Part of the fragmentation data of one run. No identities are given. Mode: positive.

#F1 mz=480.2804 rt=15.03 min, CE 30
'88.1119','999'
'339.2893','500'
'70.0114','380'
'410.4564','346'
'81.0619','332'

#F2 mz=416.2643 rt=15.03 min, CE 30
'88.1117','999'
'126.8245','239'
'120.0884','238'
'73.2094','228'
'117.3621','210'
'168.7354','208'
'87.7088','199'
'88.3658','185'

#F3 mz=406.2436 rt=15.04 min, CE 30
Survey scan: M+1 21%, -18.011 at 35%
'88.1120','999'
'275.2936','767'
'65.3160','640'
'329.7939','635'
'64.1588','534'

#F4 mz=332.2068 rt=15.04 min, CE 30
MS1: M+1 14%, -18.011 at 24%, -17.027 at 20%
'88.1119','999'
'134.1150','370'
'93.3998','369'
'72.4364','368'
'274.5644','364'
'52.4247','362'
'168.5632','340'

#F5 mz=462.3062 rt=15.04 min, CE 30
'88.1119','999'
'102.1278','680'
'97.0645','660'
'59.0603','377'

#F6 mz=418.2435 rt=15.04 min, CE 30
'88.1120','999'
'58.0134','427'
'68.9656','421'
'169.7888','376'

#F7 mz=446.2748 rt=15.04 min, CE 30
'88.1117','999'
'306.0753','186'
'75.3910','186'
'102.1276','178'
'96.7038','164'
'290.6740','153'

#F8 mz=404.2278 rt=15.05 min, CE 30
'88.1119','999'
'103.0268','222'
'157.0848','221'
'172.8006','220'

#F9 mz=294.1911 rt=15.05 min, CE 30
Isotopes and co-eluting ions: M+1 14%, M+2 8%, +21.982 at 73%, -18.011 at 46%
'123.6171','999'
'123.6636','976'
'213.1757','944'
'118.6263','874'
'137.4169','860'
'160.1837','858'
'59.4943','817'

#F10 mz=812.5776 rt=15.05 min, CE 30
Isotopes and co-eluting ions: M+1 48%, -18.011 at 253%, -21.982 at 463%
'184.0731','999'
'222.0141','678'
'176.0572','118'
'274.4669','115'

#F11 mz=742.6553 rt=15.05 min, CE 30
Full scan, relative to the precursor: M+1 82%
'184.0738','999'
'89.0596','810'
'125.2269','656'

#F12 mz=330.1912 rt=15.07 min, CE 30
'88.1121','999'
'77.9398','623'
'179.9421','614'
'246.8793','579'

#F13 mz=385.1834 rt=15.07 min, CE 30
'97.0646','999'
'109.0644','739'
'59.0605','694'
'88.1121','581'
'200.8389','391'

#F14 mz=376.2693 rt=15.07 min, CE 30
'88.1119','999'
'59.0603','338'
'113.0596','300'
'96.9279','262'
'123.9432','258'

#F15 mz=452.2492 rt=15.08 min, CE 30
'239.1476','999'
'133.0848','985'
'89.0593','977'
'302.2781','866'

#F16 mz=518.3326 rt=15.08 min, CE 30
'88.1118','999'
'59.0602','662'
'250.9334','396'
'246.7574','378'

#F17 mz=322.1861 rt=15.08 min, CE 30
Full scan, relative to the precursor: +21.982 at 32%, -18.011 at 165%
'255.3809','999'
'259.2168','878'
'65.3943','874'
'64.3896','820'
'89.7860','727'

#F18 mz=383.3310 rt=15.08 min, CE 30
'383.3299','999'
'100.9521','193'
'337.1020','184'
'195.0243','177'

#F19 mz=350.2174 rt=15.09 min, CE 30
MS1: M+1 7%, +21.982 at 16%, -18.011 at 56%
'53.0055','999'
'68.4936','972'
'92.1841','920'
'69.2015','860'
'121.7578','854'

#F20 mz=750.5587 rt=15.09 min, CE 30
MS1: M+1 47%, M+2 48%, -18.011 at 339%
'88.1120','999'
'707.5007','23'
'98.0757','21'
'89.1156','20'
'115.9957','20'

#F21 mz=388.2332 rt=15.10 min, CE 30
'88.1119','999'
'150.8444','185'
'354.0001','158'
'78.1305','143'
'88.6888','140'
'131.3383','140'
'206.4524','128'

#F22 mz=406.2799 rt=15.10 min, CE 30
'88.1119','999'
'88.1059','566'
'399.9884','527'
'119.1193','457'

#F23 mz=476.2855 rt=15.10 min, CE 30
'88.1118','999'
'59.0602','656'
'326.1161','536'
'108.9482','501'

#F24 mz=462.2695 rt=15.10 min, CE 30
'88.1120','999'
'102.1278','500'
'59.0604','310'
'428.2528','273'

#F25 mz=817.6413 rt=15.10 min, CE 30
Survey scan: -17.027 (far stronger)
'184.0732','999'
'185.0766','310'
'186.0779','157'
'144.7082','37'
'135.6818','31'

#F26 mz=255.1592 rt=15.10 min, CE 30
'223.1801','999'
'131.4901','984'
'84.3622','949'

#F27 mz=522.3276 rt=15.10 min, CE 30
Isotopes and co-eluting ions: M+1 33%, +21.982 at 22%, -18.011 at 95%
'88.1120','999'
'437.8351','393'
'97.0644','391'
'165.8360','352'
'84.1118','351'

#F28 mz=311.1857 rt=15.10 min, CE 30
'56.8303','999'
'184.3385','891'
'82.4381','859'
'228.5748','805'
'123.0796','798'
'77.1960','773'
'96.2843','746'

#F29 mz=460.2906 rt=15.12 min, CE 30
'119.0855','999'
'159.0655','998'
'383.3159','974'
'88.1119','858'
'102.1273','737'
'59.0605','454'
'269.0332','336'

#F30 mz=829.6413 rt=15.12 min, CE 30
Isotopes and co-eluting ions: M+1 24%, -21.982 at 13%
'184.0731','999'
'185.0767','301'
'186.0793','168'
'213.1233','67'
'284.0669','57'

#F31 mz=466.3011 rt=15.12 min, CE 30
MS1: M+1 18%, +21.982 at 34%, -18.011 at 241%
'88.1122','999'
'57.3899','975'
'103.8491','898'
'127.5879','870'
'133.9360','807'

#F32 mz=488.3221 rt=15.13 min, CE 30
'88.1123','999'
'102.1276','443'
'99.0441','337'
'59.0606','309'
'51.9851','281'
'167.1460','269'

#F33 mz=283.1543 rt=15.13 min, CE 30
'85.4220','999'
'146.1165','899'
'109.6726','870'

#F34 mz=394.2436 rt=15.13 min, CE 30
'88.1120','999'
'168.8023','593'
'52.9387','560'
'203.0927','546'
'70.0424','531'

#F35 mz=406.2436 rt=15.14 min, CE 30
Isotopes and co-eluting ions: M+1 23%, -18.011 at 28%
'88.1120','999'
'175.7983','504'
'53.7867','483'
'346.8028','459'
'50.3225','424'

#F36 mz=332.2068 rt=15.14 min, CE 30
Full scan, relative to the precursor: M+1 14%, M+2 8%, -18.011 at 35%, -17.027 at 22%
'88.1116','999'
'63.3081','623'
'194.2507','589'
'186.8647','517'
'89.1571','517'
'155.5689','502'

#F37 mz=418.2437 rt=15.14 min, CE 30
'88.1120','999'
'74.0963','410'
'102.1280','403'
'81.0015','327'
'354.8340','325'
'184.2013','299'
'76.9940','299'
'334.7759','275'

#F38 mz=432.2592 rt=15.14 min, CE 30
'88.1119','999'
'59.0604','269'
'135.0807','163'
'148.3863','161'
'129.2846','136'

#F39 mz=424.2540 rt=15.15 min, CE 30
'133.0859','999'
'221.0058','587'
'82.1137','546'
'259.7723','519'

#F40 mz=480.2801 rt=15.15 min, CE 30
'88.1119','999'
'59.0605','508'
'159.0913','360'
'178.8415','345'
'65.9795','341'
'60.0110','326'
'151.0780','299'
'389.0648','289'
'343.6923','261'

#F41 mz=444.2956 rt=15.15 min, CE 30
'88.1118','999'
'102.1272','389'
'179.1372','258'
'160.0692','238'

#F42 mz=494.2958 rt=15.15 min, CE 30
'208.8824','999'
'121.1020','916'
'112.8905','870'
'60.0810','869'

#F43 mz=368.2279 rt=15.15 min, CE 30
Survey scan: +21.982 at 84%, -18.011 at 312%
'111.6104','999'
'116.7094','911'
'72.3063','884'
'53.2461','809'
'60.0736','756'

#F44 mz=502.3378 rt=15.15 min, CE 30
'88.1120','999'
'322.0588','319'
'59.0602','298'
'74.0685','278'
'307.9961','278'

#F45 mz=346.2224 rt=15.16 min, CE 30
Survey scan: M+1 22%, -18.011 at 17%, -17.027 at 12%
'88.1118','999'
'72.8465','483'

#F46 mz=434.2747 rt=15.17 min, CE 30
'88.1119','999'
'74.0964','471'
'63.0748','299'
'71.9680','269'
'332.8585','267'
'396.7607','266'

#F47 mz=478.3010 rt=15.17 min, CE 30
'88.1119','999'
'59.0603','85'
'279.1933','49'
'57.9768','47'

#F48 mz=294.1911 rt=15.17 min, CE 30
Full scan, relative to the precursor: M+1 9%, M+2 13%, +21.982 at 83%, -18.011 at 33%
'104.9654','999'
'175.1836','962'
'83.9280','948'
'289.8183','906'
'91.0387','889'

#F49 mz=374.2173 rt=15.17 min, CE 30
'88.1121','999'
'59.0603','503'
'279.0788','279'
'56.5015','259'
'53.7984','237'
'131.4821','235'
'106.6638','233'
'313.4268','226'

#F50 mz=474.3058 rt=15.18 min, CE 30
'88.1121','999'
'59.0602','619'
'145.2785','340'
'129.4716','317'
'349.5318','296'
'448.1905','273'
'176.6401','262'
'125.5186','236'
'301.4456','229'

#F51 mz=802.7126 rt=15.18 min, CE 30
'184.0730','999'
'185.0764','262'
'186.0778','70'
'653.9908','44'
'112.0647','37'
'467.2147','37'
'176.0798','36'
'248.0939','35'
'633.5790','32'

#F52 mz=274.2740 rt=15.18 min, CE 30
'274.2739','999'
'239.1284','182'
'75.6856','130'
'262.8042','125'
'57.2964','115'
'66.6718','107'
'65.3034','100'

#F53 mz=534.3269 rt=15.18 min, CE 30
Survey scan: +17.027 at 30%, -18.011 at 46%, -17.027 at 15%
'88.1120','999'
'59.0601','725'
'102.1283','602'
'530.5031','434'
'335.7944','419'
'388.3604','406'

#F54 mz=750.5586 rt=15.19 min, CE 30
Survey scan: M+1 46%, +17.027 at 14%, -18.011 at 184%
'88.1119','999'
'89.1151','28'
'686.6682','27'
'356.2328','27'
'292.2616','27'
'302.2591','23'
'745.9772','21'

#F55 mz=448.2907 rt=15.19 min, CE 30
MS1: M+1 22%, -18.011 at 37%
'88.1120','999'
'59.0603','185'
'171.9073','149'
'217.5450','121'
'88.8476','119'
'56.1821','116'

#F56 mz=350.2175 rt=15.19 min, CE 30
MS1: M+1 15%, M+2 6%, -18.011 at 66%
'53.0039','999'
'101.0594','999'
'90.3348','979'
'55.1333','973'
'291.1624','967'
'236.6350','957'
'107.3072','906'

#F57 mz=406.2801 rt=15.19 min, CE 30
'97.0649','999'
'88.1121','996'
'148.1514','704'
'276.8895','612'

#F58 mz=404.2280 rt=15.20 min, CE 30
'88.1122','999'
'97.0652','275'
'210.3059','245'
'189.2822','222'
'107.3188','212'
'62.7194','198'

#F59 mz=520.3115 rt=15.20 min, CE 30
'88.1119','999'
'59.0600','493'
'102.1276','434'
'65.9956','408'
'367.7141','401'
'104.8712','393'

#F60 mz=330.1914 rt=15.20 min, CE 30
'88.1119','999'
'121.9766','580'
'67.6245','508'
'51.2256','498'
'303.4355','466'
'72.6958','465'
'322.3040','437'
'202.5156','435'
'144.6959','417'

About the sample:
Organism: Caenorhabditis elegans
Acquired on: Thermo Orbitrap ID-X Tribrid
Study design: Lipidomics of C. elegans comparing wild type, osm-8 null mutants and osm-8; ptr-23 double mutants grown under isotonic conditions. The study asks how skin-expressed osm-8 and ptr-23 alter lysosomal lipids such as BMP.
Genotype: osm-8(dr170) mutant
Material: whole worms (day 1 adults)
Method: positive mode lipidomics, C18
Medium: NGM plates with OP50, 51 mM NaCl
Time: day 1 adult
Data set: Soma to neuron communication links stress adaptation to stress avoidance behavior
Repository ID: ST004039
